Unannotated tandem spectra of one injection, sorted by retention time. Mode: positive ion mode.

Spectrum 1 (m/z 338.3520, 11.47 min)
   mass/charge      intensity
-----------------------------
       83.0903            100
       81.0748             99
       93.0716             87
       95.0888             86
       79.0608             72
       97.0691             71
      107.0894             50
      111.0851             47
       69.0740             46
       71.0869             40
      121.1082             40
       97.1024             38
      100.0739             29
       86.0648             27
       91.0566             18
      109.1060             18
      123.1192             17
      159.0667             17
      111.1232             17
      135.1214             17
      114.0951             15
      125.1016             14

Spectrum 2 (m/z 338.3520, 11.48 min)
   mass/charge      intensity
-----------------------------
       83.0903            100
       81.0743             66
       79.0578             61
       93.0729             57
       97.1065             52
       69.0745             38
      121.1059             36
      109.1022             32
      107.0870             30
       95.0883             27
      114.0969             24
       67.0621             21
      149.1351             20
      105.0750             19
       85.1061             19
       97.0698             19
       77.0409             17
       67.0528             16
       96.0915             16
      123.1233             15
       71.0893             14
      100.1200             14

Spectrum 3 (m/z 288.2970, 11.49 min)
   mass/charge      intensity
-----------------------------
       88.0787            100
      288.2993             56
      270.2928             41
      106.0926             38
       70.0695             31
      102.0974             21
       83.0876              8
      248.9880              7
      284.0715              6
      106.1102              5
       68.0506              5
      132.9835              5
      148.0914              5
      108.0935              5
      143.0652              4
      122.1068              4
      245.1179              4
      104.1006              4
       81.0723              4
      271.2969              4
       88.8710              4
       71.0938              3

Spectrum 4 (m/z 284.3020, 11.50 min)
   mass/charge      intensity
-----------------------------
      284.3038            100
      116.1115             11
       72.0482              8
      102.0951              6
      100.0790              5
      130.1279              5
       95.0904              1
       71.0894              1
      114.0981              1
       81.0735              1
      144.1414              1
       87.0713              1
      117.1137              1
       85.1054              1
      106.0909              1
      158.1580              1
       88.0797              1
       62.9789              1

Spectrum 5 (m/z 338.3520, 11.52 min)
   mass/charge      intensity
-----------------------------
       83.0898            100
       97.1037             95
       93.0732             73
      111.0861             47
       79.0586             40
       95.0901             38
       69.0726             38
      135.1226             36
       81.0747             34
       83.0515             28
       91.0584             24
      121.1049             23
      109.1053             19
      114.0957             19
       67.0569             18
       71.0894             17
      226.2155             16
       77.0451             15
       97.0664             14
       55.0554             13
       83.1135             13
      109.0741             13

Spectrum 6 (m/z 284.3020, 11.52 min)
   mass/charge      intensity
-----------------------------
      284.3038            100
      116.1111             12
      102.0965              6
       72.0474              5
      130.1264              5
      100.0791              4
       88.0799              2
       95.0907              2
      106.0936              1
       70.0698              1
      103.0996              1
      144.1427              1
      138.9516              1
       81.0729              1
       85.1039              1
      117.1127              1
       71.0911              1
       67.0573              1
      192.9933              1
      158.1581              1
      100.0995              1

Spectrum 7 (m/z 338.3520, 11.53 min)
   mass/charge      intensity
-----------------------------
       81.0737            100
       93.0713             88
       83.0888             74
       91.0584             47
       79.0582             47
       69.0741             45
       97.1059             45
      149.1383             43
      107.0920             39
      111.0838             39
       95.0924             38
       97.0688             36
      121.1035             32
       94.0710             31
      135.1200             29
       95.0838             26
      109.1071             24
      112.1210             23
      105.0704             19
       96.0850             16
      112.0844             13
      177.1775             13

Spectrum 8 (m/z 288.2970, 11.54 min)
   mass/charge      intensity
-----------------------------
       88.0804            100
      106.0908             80
      270.2898             36
       70.0706             22
      128.0706             17
      138.9570             11
      156.9734             11
      134.9933             10
       70.0640             10
      261.1584              9
      231.1116              9
      124.0846              8
      206.0472              8
      226.2690              8
      245.2762              8
      149.0827              7
      142.0813              7
       93.0616              6
       85.1107              6
      101.0858              6
      108.0195              6
      230.9200              6

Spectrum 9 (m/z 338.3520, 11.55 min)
   mass/charge      intensity
-----------------------------
       95.0879            100
       93.0751             89
       83.0890             88
       81.0744             85
       97.1051             66
      107.0919             47
       69.0739             47
       79.0574             45
      109.1060             38
       97.0692             34
       67.0581             29
       77.0409             27
      121.1075             26
      135.1240             26
      149.1376             24
       83.0530             23
      111.0884             23
      114.0949             21
       85.0989             20
       86.0665             20
       55.0609             19
      125.1054             19

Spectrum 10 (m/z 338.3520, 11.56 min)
   mass/charge      intensity
-----------------------------
       93.0750            100
       83.0893             94
       95.0899             79
       97.1064             44
      100.0778             38
      114.0969             37
       79.0574             33
      121.1058             32
       97.0672             26
       69.0733             24
      132.0562             21
       77.0432             21
       91.0607             20
      109.1075             18
      107.0901             18
      111.0819             18
      135.1194             17
       67.0591             16
       81.0770             16
       83.0547             14
       68.0588             13
       72.0853             13

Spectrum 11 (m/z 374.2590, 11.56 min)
   mass/charge      intensity
-----------------------------
      177.1336            100
       91.0586             52
      119.0901             38
      137.1014             34
      149.1378             12
      135.0852             11
      133.1062             10
      161.1024             10
      178.1370              8
      105.0747              6
      181.1081              5
      134.1145              4
      149.0999              4
      198.1366              4
      120.0944              3
      138.1017              3
      162.1050              2
      117.0724              2
      109.1051              2
      122.0778              2
       92.0625              2
      107.0883              2

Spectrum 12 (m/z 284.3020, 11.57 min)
   mass/charge      intensity
-----------------------------
      284.3044            100
       88.0781             13
      106.0906              7
      244.2704              5
      156.9675              5
      102.0963              5
      130.1282              5
      116.1085              4
      144.1477              4
      116.0749              3
      100.0788              3
       94.0692              2
      103.0999              2
       71.0916              2
      150.0686              2
       67.0590              2
       97.0686              2
      265.1427              2
       78.0048              2
      257.1332              2
       81.0672              2
       87.0518              2

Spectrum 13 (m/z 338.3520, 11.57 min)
   mass/charge      intensity
-----------------------------
       95.0887            100
       93.0761             53
      107.0911             52
       83.0905             49
       97.1055             46
       81.0733             44
      121.1065             30
      135.1216             27
       97.0715             26
      100.0733             23
       69.0754             21
      109.1078             21
      119.0898             21
       79.0573             19
       77.0426             17
       78.0538             16
       91.0604             14
       83.0508             13
      100.0818             12
      278.8922             11
       72.0826              9
      111.1241              9

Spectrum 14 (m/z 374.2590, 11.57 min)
   mass/charge      intensity
-----------------------------
      177.1337            100
       91.0586             47
      137.1015             31
      119.0901             30
      161.1024             12
      149.1377             11
      178.1380             11
      133.1058             10
      135.0854             10
      149.1025              6
      105.0751              5
      134.1134              4
      198.1359              4
      138.1050              4
      120.0948              3
      181.1074              3
       92.0616              2
      162.1061              2
      131.0918              2
      159.1246              2
      107.0899              2
      117.0758              2

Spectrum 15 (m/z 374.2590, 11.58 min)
   mass/charge      intensity
-----------------------------
      177.1336            100
       91.0581             46
      137.1017             31
      119.0901             29
      133.1050             10
      161.1035             10
      135.0857              9
      178.1391              9
      149.1387              9
      105.0747              8
      134.1127              5
      198.1326              5
      149.1009              3
      162.1080              3
      181.1069              3
      138.1073              3
       86.1012              3
      117.0740              3
      131.0913              3
       92.0617              2
      120.0916              2
      136.0924              2

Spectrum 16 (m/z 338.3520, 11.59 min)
   mass/charge      intensity
-----------------------------
       93.0730            100
       81.0756             84
       79.0577             53
       95.0906             45
       97.1048             44
       83.0899             39
      121.1053             39
       72.0501             32
       97.0691             31
      109.1077             30
      107.0927             25
       72.0873             23
       69.0720             22
       91.0564             21
      105.0801             21
      122.1082             18
      100.1168             17
      149.1338             16
      100.0823             15
      125.1025             15
      111.0834             14
      116.1094             13

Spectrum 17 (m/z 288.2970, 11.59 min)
   mass/charge      intensity
-----------------------------
       88.0811            100
      106.0911             61
      102.0964             33
      270.2856             28
       70.0658             21
      143.0904             12
      194.9610             12
      248.9963             10
      144.0037              8
      271.2908              8
       57.0747              7
      161.1352              5
      209.1213              5
      244.2700              5
      131.0251              4
      140.9581              4
      172.1009              4
      249.9956              4
      189.1156              4
      222.9347              4
       77.0394              4
       71.0951              3

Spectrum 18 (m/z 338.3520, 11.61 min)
   mass/charge      intensity
-----------------------------
       83.0900            100
       95.0893             79
       97.1054             65
      107.0892             45
       97.0680             43
       81.0728             39
      109.1068             38
      139.1082             36
       93.0741             32
      114.0978             32
       65.0425             28
      121.1041             28
       67.0586             27
      111.0847             27
      105.0773             26
       91.0582             23
      148.1250             18
       79.0568             18
      147.1240             18
       77.0491             17
      135.1183             16
      137.1320             15

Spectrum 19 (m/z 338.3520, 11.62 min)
   mass/charge      intensity
-----------------------------
       83.0902            100
       93.0741             61
       69.0726             55
      125.1026             48
       97.1044             46
      100.0763             41
      107.0889             41
       82.0773             38
       79.0603             36
       95.0898             34
      109.1061             31
       81.0735             30
       86.0636             29
       97.0689             25
      121.1061             25
      111.0853             24
      112.0835             24
       83.0516             21
       77.0428             21
      149.1389             18
       91.0621             17
      296.3307             14

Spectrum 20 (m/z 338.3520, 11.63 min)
   mass/charge      intensity
-----------------------------
       83.0904            100
       93.0746             63
      121.1076             58
       95.0904             49
      111.0865             47
       69.0736             40
      100.0818             38
      107.0910             37
       81.0752             34
       79.0588             31
       97.1074             24
      283.1807             24
       97.0701             23
       67.0578             21
      147.1213             19
      109.1052             17
      135.1209             16
      119.0887             16
       94.0777             15
       77.0436             14
      125.1004             13
      338.3529             13

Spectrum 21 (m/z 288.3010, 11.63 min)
   mass/charge      intensity
-----------------------------
      288.3000            100
       70.0706             95
       88.0794             93
      106.0902             76
       89.0797             28
      102.0971             24
      201.0879             18
      270.2815             17
       71.0712             15
      254.9415             14
       71.0883             14
      138.9575             12
      244.2671             11
      158.9695             10
       77.0475              7
      124.0873              7
       93.0739              7
      142.0387              7
      226.2589              7
      182.0269              7
      140.9546              6
      100.0771              6

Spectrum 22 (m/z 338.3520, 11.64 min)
   mass/charge      intensity
-----------------------------
       97.1052            100
       93.0737             63
      111.0821             63
       83.0903             54
       81.0739             50
      107.0907             41
       95.0907             36
       79.0584             30
       91.0609             30
      121.1024             28
      109.1048             28
       77.0445             20
       97.0754             19
       67.0579             19
      117.0763             17
       69.0740             16
      133.1075             15
      135.1216             14
      147.1252             13
      296.3368             13
      100.0790             12
      125.1031             11

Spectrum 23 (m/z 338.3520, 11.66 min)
   mass/charge      intensity
-----------------------------
       95.0897            100
       93.0744             73
       81.0744             71
       83.0903             68
      121.1040             65
       77.0415             54
      109.1057             54
       97.1056             49
       79.0553             44
      135.1218             42
       97.0676             38
       86.0627             37
       94.0780             34
       95.0969             32
      111.0840             31
      107.0916             25
       67.0598             22
      128.1116             21
      149.1391             17
       71.0870             16
      125.1005             15
      122.1124             14

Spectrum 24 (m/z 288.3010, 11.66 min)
   mass/charge      intensity
-----------------------------
      288.2975            100
       88.0804             96
      106.0913             54
      102.0994             18
      102.0876             18
      107.0936             15
       57.0705             15
      205.1016             14
      140.9420             13
       89.0849             12
      108.1007             10
      148.0960              9
      270.2830              9
      145.0065              7
      205.0239              7
       85.1043              6
       86.0629              6
      210.1119              6
      104.0757              5
      207.0621              5
      260.1623              5
      129.0765              5

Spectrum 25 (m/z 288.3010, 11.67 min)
   mass/charge      intensity
-----------------------------
       88.0803            100
      106.0916             51
      288.3009             35
      250.9659             16
       88.0696             14
       70.0693             12
      102.0944              9
       85.1073              9
      178.9842              9
      149.0930              9
      150.0925              7
      103.1035              6
      100.0840              4
      229.0981              3
       71.0897              3
      163.9975              3
      107.0953              3
      107.0878              3
      141.1643              3
      152.0775              3
      271.2905              3
      120.0978              3

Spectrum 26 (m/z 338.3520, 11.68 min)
   mass/charge      intensity
-----------------------------
       95.0900            100
      109.1068             73
       83.0889             68
       97.1046             60
       93.0742             58
       97.0704             43
       79.0588             36
      100.0826             34
       81.0743             33
      298.3184             30
      135.1220             28
      107.0920             20
      121.1026             19
      212.2515             17
      111.1222             16
       69.0744             16
      249.0061             15
      133.1034             14
      125.1337             14
      167.0573             14
       91.0586             14
      114.0986             13

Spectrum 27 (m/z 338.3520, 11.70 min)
   mass/charge      intensity
-----------------------------
      298.3150            100
       93.0727             49
       81.0741             48
       83.0917             43
       95.0899             41
      121.1091             40
      107.0841             33
       91.0581             26
      111.0857             25
       79.0586             23
       97.1009             18
       97.0748             17
      254.2643             16
       69.0744             16
      102.0934             15
       77.0408             14
       97.1089             13
      107.0941             12
      128.1134             12
      105.0768             11
      100.0795              9
       86.0627              8

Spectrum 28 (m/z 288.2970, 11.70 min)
   mass/charge      intensity
-----------------------------
      106.0923            100
       88.0794             62
       70.0692             42
      288.3000             38
      102.0950             38
      270.2978             19
       85.1050             14
      124.0903             14
       79.0588             12
      244.2792             11
      123.9189             11
      111.0739              8
      157.9723              8
      103.0999              8
      207.0034              8
       71.0749              7
      156.9809              7
      167.0769              7
       71.0690              6
      139.0114              6
      155.0604              6
      138.9587              6

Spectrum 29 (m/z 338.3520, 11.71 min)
   mass/charge      intensity
-----------------------------
      298.3203            100
       83.0904             47
       81.0745             41
       95.0908             31
      121.1065             29
       97.1068             29
      299.3281             28
       93.0754             27
       69.0747             24
       97.0670             19
      114.0872             17
      107.0892             17
      100.0805             15
      108.0916             13
      123.1127             13
       79.0574              9
      149.1404              9
      111.0803              9
       85.1061              9
      296.3347              8
      109.1059              8
       83.0529              8

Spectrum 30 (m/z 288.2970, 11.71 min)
   mass/charge      intensity
-----------------------------
       88.0800            100
      288.2992             59
      106.0907             50
       70.0682             33
      207.0300             22
      102.0952             11
      226.2502              9
      157.9697              9
      137.9661              7
      240.1720              6
       85.1025              6
      238.0932              5
      168.1072              5
      184.8941              5
      250.9831              5
       81.9872              4
      144.0686              4
      169.0837              4
       71.0713              4
      138.9608              4
      193.0739              4
      247.1649              4

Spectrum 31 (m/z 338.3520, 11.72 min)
   mass/charge      intensity
-----------------------------
      298.3233            100
       97.1055             41
       81.0749             37
       95.0872             34
       93.0754             34
       83.0905             30
       69.0734             20
      107.0891             19
      299.3272             18
      116.1128             16
      109.1049             15
       79.0579             14
      100.0818             13
      135.1210             13
       91.0591             13
       97.0721             11
      102.0940             10
       85.1055             10
      149.1414              9
      140.1510              9
       96.0884              8
       67.0573              7

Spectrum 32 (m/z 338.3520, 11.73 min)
   mass/charge      intensity
-----------------------------
      298.3193            100
       95.0902             74
       79.0576             58
       93.0740             57
       83.0906             52
       81.0732             48
       69.0732             45
      121.1051             34
      102.0946             32
      107.0918             32
       97.1061             32
       95.1117             26
      109.1058             26
      111.0855             25
      299.3245             25
       97.0665             24
      140.9682             20
      125.1029             19
      100.0819             17
      130.1292             17
      135.1212             14
       80.0601             13

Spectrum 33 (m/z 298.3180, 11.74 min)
   mass/charge      intensity
-----------------------------
      298.3204            100
      102.0945             28
      265.0321             15
       77.0435             10
      116.1138              9
      228.2485              8
      241.0517              8
       73.0306              6
      116.1038              6
      131.1301              6
      256.2680              5
      185.1301              5
      107.0920              5
      148.0951              4
      156.1395              4
      190.1032              4
       96.9512              3
      103.9660              3
      133.0188              3
      249.9943              3
       71.0900              3
      263.1126              3

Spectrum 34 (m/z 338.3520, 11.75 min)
   mass/charge      intensity
-----------------------------
      298.3215            100
       95.0909             62
       83.0909             57
       69.0747             55
       97.1051             51
      299.3225             48
       93.0744             45
       81.0740             39
      107.0900             38
       67.0578             38
       97.0679             35
      109.1076             32
      111.0832             31
      268.0117             24
       71.0883             23
       96.0911             21
      100.0758             18
      102.0930             16
       77.0466             15
       82.0737             15
       79.0624             14
       94.0798             14

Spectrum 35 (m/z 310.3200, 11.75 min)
   mass/charge      intensity
-----------------------------
       72.0492            100
      114.0956             17
      100.0812             14
      156.1385              7
      209.8827              6
       73.0514              5
       97.1035              4
      210.8792              4
       97.0690              4
      142.1279              4
      265.0437              4
       95.0919              3
       77.0401              3
      235.0875              3
       83.0898              2
      115.0933              2
       88.0804              2
      128.1131              2
      107.1041              2
      105.0775              2
      229.8882              2
      116.1173              2

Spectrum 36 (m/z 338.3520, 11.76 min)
   mass/charge      intensity
-----------------------------
      298.3239            100
       95.0895             78
       83.0914             73
      107.0890             58
       93.0755             55
      135.1220             44
       86.0615             43
       97.1060             42
       79.0575             40
       69.0721             35
      100.0810             33
      105.0737             31
      111.0861             29
      142.1642             27
       67.0602             26
      299.3285             24
      296.3403             23
       81.0725             23
       71.0900             19
      125.1002             19
      298.3400             19
       91.0561             18

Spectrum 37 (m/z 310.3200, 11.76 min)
   mass/charge      intensity
-----------------------------
       72.0481            100
      114.0954             16
      100.0799             10
       73.0511              7
      142.1214              5
      310.3196              5
      156.1421              3
       95.0884              3
       69.0734              3
       83.0910              3
      170.1599              3
       79.0589              2
      184.1687              2
       93.0735              2
      211.8947              2
       97.1068              2
       97.0695              2
       72.0994              2
      128.1137              2
       81.0743              2
      192.1845              2
      227.8924              2

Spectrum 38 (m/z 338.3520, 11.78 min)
   mass/charge      intensity
-----------------------------
       95.0900            100
       93.0730             97
       83.0893             74
       97.1046             69
      298.3152             67
       81.0738             63
      107.0890             58
       91.0584             44
      111.0848             35
       69.0761             29
      109.1050             29
       79.0588             26
       97.0669             24
      121.1080             22
       71.0924             19
      248.9958             18
       83.0531             18
      142.1291             17
      135.1317             15
      299.3182             14
      114.0988             13
      111.1240             12

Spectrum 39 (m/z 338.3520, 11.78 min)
   mass/charge      intensity
-----------------------------
       95.0906            100
       97.1040             62
       81.0723             61
       93.0736             57
       69.0732             49
       77.0476             48
       83.0891             43
      107.0870             42
      135.1211             39
       79.0569             37
      121.1039             33
      111.0844             33
       91.0594             25
       85.1063             20
       97.0694             20
      177.1736             19
      139.1190             15
      109.1044             15
      298.3263             15
       80.0581             11
      100.0793             10
      108.0896             10

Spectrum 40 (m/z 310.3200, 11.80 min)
   mass/charge      intensity
-----------------------------
       72.0481            100
      114.0962             27
      100.0808             16
       73.0546              8
       79.0567              6
      121.0266              6
      128.1152              5
      142.1254              5
      265.0261              5
       81.0754              4
       97.1089              3
      101.0783              3
      133.1057              3
      145.1064              3
      143.0926              3
      121.1071              2
      212.2116              2
      144.0632              2
      107.0902              2
       56.0224              2
       88.0227              2
       74.0515              2

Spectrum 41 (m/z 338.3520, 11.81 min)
   mass/charge      intensity
-----------------------------
       97.1045            100
       93.0739             76
       69.0742             62
       95.0898             62
      109.1085             61
      107.0899             52
       83.0889             50
      135.1231             39
       91.0582             38
      100.0805             36
      121.1066             32
       77.0418             28
      136.0824             28
       81.0728             25
      111.0865             24
      119.0897             22
       86.0613             21
       65.0820             21
       79.0587             19
       83.0526             17
      139.0341             17
      298.3209             16

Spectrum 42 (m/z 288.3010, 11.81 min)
   mass/charge      intensity
-----------------------------
       88.0797            100
      106.0919             59
       70.0693             45
      102.0952             35
      198.0224             19
      106.0809             19
      248.9913             15
      273.1708             10
      271.2834              9
       89.0829              8
      140.9511              8
      107.0633              8
       72.0498              6
       81.0744              6
       95.0753              5
      148.0772              5
       71.0876              5
       71.0722              5
      183.1872              5
      247.0407              5
      274.2187              5
      131.0896              5

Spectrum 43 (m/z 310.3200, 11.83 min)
   mass/charge      intensity
-----------------------------
       72.0486            100
      209.8808             17
      100.0814             16
      211.8803             10
      296.3108              9
       69.0760              9
      133.1070              9
       97.1149              9
      187.1020              8
      105.0738              7
      144.1094              7
      149.1390              7
       71.0905              7
      268.2707              6
       97.1031              6
      156.1416              6
      255.2164              6
       73.0562              6
      109.1012              5
      148.0919              5
      143.1345              5
      196.9557              5

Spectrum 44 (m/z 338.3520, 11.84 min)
   mass/charge      intensity
-----------------------------
       95.0892            100
       83.0880             64
       97.1063             60
       93.0738             53
       81.0747             45
      165.0709             27
       69.0734             25
      121.1059             24
       79.0568             22
      109.1048             18
      107.0895             18
      111.1251             18
       77.0435             17
      114.0955             16
      105.0724             16
       97.0692             15
       97.0982             14
      135.1189             12
       86.0646             11
       91.0572             10
      175.1234             10
      250.0069              9

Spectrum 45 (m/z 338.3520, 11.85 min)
   mass/charge      intensity
-----------------------------
       83.0906            100
      107.0853             52
      121.1078             44
       93.0746             44
      109.1073             37
       95.0883             35
       79.0585             34
       69.0728             30
      100.0767             22
       81.0733             21
       97.1056             21
      207.0315             15
      338.3511             15
      109.0997             14
       77.0421             14
      111.0862             14
       85.1077             12
      125.0977             12
      105.0723             11
       70.0748             10
       80.0548              9
      240.2737              9

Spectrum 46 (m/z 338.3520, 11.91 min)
   mass/charge      intensity
-----------------------------
       93.0725            100
       97.1052             83
       95.0905             72
      111.0836             51
      107.0891             41
       81.0749             34
      121.1068             33
      100.0817             31
      109.1044             28
       97.0726             26
       69.0755             22
      114.0945             22
       91.0585             19
       67.0594             17
       94.0780             16
       96.0926             16
       83.0896             16
      149.1381             16
      111.1216             15
      135.1246             15
       86.0637             13
      111.0960             13

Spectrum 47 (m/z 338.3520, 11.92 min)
   mass/charge      intensity
-----------------------------
       93.0742            100
       83.0899             85
       95.0894             71
       97.1039             62
       81.0755             57
      121.1087             43
       69.0723             32
       97.0683             25
      114.0967             24
      100.0790             24
       99.9743             21
       83.0519             20
       79.0588             20
      107.0887             19
       85.1036             18
      298.3168             16
      215.1114             16
       98.1098             14
       72.0836             13
      111.1223             13
       67.0583             12
       86.0633             12

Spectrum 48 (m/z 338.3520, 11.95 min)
   mass/charge      intensity
-----------------------------
       83.0892            100
       93.0735             77
       69.0746             61
       81.0722             46
      107.0904             42
      135.1197             42
       95.0890             34
      153.1234             32
       79.0604             28
       97.1052             27
      100.0815             24
      109.1057             19
       97.0633             18
      100.1175             16
       86.1014             16
      111.0853             15
      296.3367             15
       77.0442             15
      128.1146             15
      149.1383             14
       91.0550             12
       86.0634             11

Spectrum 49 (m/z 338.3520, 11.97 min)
   mass/charge      intensity
-----------------------------
       97.1050            100
      107.0902             85
       97.0688             66
       95.0891             65
       93.0733             61
       91.0573             51
       79.0587             47
      135.1229             40
      149.1375             40
       83.0889             37
       69.0740             36
      121.1022             34
      100.0793             33
      111.1199             31
       81.0711             29
      111.0843             25
      122.1019             16
       71.0882             15
       96.0844             14
      117.0572             13
      256.8618             12
      296.2997             12

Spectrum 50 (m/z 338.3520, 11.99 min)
   mass/charge      intensity
-----------------------------
       93.0752            100
       97.1046             60
       95.0893             52
       83.0882             52
       81.0749             47
      135.1230             45
       79.0603             44
       69.0731             44
      121.1064             39
      107.0885             38
      111.0820             26
       85.1011             24
      105.0744             22
       98.1091             22
       97.0696             19
       83.0516             19
      123.1221             18
       77.0423             18
      149.1362             17
      266.0324             17
      163.1541             17
       91.0545             16

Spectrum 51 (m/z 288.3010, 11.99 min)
   mass/charge      intensity
-----------------------------
      288.2991            100
       88.0804             63
       70.0669             36
      106.0919             22
      270.2900             16
      271.2786             16
      102.0963             15
      248.9915              9
       89.0866              9
       68.0529              8
      149.0961              8
      174.1913              8
      147.0852              7
      224.9223              6
       71.0908              5
      120.0495              5
      198.0051              5
      206.9982              4
       74.0685              4
      123.1212              4
      173.0325              4
       85.0980              4

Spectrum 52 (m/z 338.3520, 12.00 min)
   mass/charge      intensity
-----------------------------
       83.0905            100
       95.0902             93
      121.1070             65
       97.0667             51
      107.0900             41
       81.0736             39
       97.1045             33
       93.0755             33
      109.1056             31
       91.0576             25
       69.0728             25
       77.0416             24
       67.0561             22
      139.1185             22
       96.0916             20
      114.0936             19
       79.0567             19
      296.3044             18
      123.1239             16
      111.1183             15
       71.0915             15
      314.3518             14

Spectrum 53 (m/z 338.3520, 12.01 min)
   mass/charge      intensity
-----------------------------
       93.0729            100
       97.1061             92
      135.1185             68
       95.0884             65
       83.0901             60
      107.0900             56
       79.0588             55
      109.1027             45
       72.0904             38
       69.0730             36
       77.0404             33
       81.0726             29
      111.1222             28
      184.2061             25
      121.1081             23
       67.0562             18
      100.0801             18
       91.0590             17
      177.1727             17
      248.9926             17
      137.1401             16
      296.3366             15

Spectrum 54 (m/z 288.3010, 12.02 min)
   mass/charge      intensity
-----------------------------
       88.0791            100
      106.0925             98
      288.3012             49
       70.0713             33
      188.0822             22
      252.9467             16
      103.0928             13
      164.0838             12
      250.0029             11
      270.2880             11
      102.0995             11
      176.9913             10
       81.0682             10
      163.0561             10
      138.9605             10
       68.0531              9
       85.1043              9
      102.0914              9
      150.0729              8
      271.2873              8
      161.0082              7
      117.0359              6

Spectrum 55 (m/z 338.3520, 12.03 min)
   mass/charge      intensity
-----------------------------
       83.0884            100
       95.0897             88
       69.0728             68
       97.1054             53
       81.0748             51
       79.0559             47
       91.0579             47
       97.0690             37
       67.0567             36
       93.0737             30
      121.1060             29
      107.0910             29
      114.0938             26
      135.1250             26
       85.1037             23
       77.0416             20
      111.0733             20
       55.0594             20
       87.1074             20
      109.1092             19
       82.0771             17
       86.1016             16

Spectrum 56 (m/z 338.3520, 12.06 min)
   mass/charge      intensity
-----------------------------
       93.0754            100
       83.0895             76
       95.0877             71
       97.1078             54
       69.0747             54
      135.1248             46
      107.0900             45
       81.0747             27
       91.0601             27
       77.0429             27
      121.1044             27
      109.1033             27
       79.0591             25
       97.0692             25
       84.0933             19
      111.1229             17
       79.0545             15
       79.0492             14
       55.0567             14
       97.1156             14
       70.0784             12
      111.0852             12

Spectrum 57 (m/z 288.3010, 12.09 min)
   mass/charge      intensity
-----------------------------
       88.0786            100
       70.0678             48
      106.0917             35
      250.9708             22
      102.0978             19
      222.9466             18
      192.9842             18
      270.2867             16
       71.0891             13
      224.9173             10
      200.0911              8
      226.2596              8
      205.0245              6
      178.9665              6
      155.9878              5
      152.0954              5
      132.9874              5
      248.9900              4
      226.2728              4
      268.2726              4
       95.0694              4
      242.2553              4

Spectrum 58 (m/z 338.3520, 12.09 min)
   mass/charge      intensity
-----------------------------
       83.0883            100
       81.0737             91
      109.1052             89
       97.1064             64
       97.0694             58
       95.0886             56
       93.0754             54
      121.1077             47
      111.0816             45
      107.0895             42
      139.1163             37
       91.0578             36
       67.0595             35
       69.0722             32
       79.0584             31
      135.1186             29
      121.0927             26
      173.0962             19
       68.0648             17
      149.1414             17
      100.0808             17
      163.1509             16

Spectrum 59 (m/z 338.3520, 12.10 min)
   mass/charge      intensity
-----------------------------
       83.0887            100
       93.0742             88
       95.0902             70
      107.0893             55
       97.1050             55
       91.0571             41
       97.0686             39
       69.0746             38
      109.1073             34
       79.0585             34
       81.0737             31
       86.0643             30
      121.1046             28
      323.1373             23
       77.0411             21
      135.1221             20
       72.0819             18
      149.1393             17
      128.1133             15
      296.3004             14
      114.0966             14
      265.2650             14

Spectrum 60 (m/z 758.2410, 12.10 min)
   mass/charge      intensity
-----------------------------
      281.0600            100
      341.0269             49
      147.0706             29
      221.0918             28
      282.0589             19
      326.9771             19
      149.0503             18
      207.0388             14
      342.0303             10
      267.0068             10
      415.0487              8
      283.0569              8
      355.0798              6
       73.0508              5
      265.0278              5
      324.9972              5
      299.0707              5
      343.0260              4
      148.0743              4
      209.0199              4
      327.9724              4
      225.0510              3

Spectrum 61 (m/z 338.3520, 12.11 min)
   mass/charge      intensity
-----------------------------
       83.0899            100
       81.0714             69
       93.0728             66
       69.0737             60
       79.0566             57
      107.0894             45
      121.1044             44
      109.1058             39
       95.0917             38
       97.0693             36
      105.0747             27
       97.1046             26
      135.1215             25
      111.1206             23
      111.0851             22
       86.0630             21
      100.0778             17
      107.0802             15
      113.1090             13
       83.0497             13
       67.0546             12
       94.0761             12

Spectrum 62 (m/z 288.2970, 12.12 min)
   mass/charge      intensity
-----------------------------
       88.0794            100
      288.2992             63
      106.0873             60
       70.0691             36
      103.1017             12
      276.0900             12
      192.9932             11
      194.9626             10
      140.0794              9
      270.2794              9
      102.0981              8
      271.2829              8
       71.0910              7
      140.0653              7
      244.2740              6
       71.0731              6
      205.0266              6
      144.0827              5
      249.1929              5
      102.1048              5
      222.9453              5
      244.2626              5

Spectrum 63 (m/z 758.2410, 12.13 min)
   mass/charge      intensity
-----------------------------
      281.0597            100
      341.0287             48
      147.0706             30
      221.0917             25
      326.9756             22
      282.0609             19
      149.0511             17
      207.0388             15
      342.0294             12
      267.0069              9
      355.0807              9
      415.0489              8
      283.0579              7
       73.0509              7
      265.0262              6
      299.0716              6
      268.9882              5
      222.0921              4
      225.0514              4
      343.0259              4
      327.9740              4
      324.9960              4
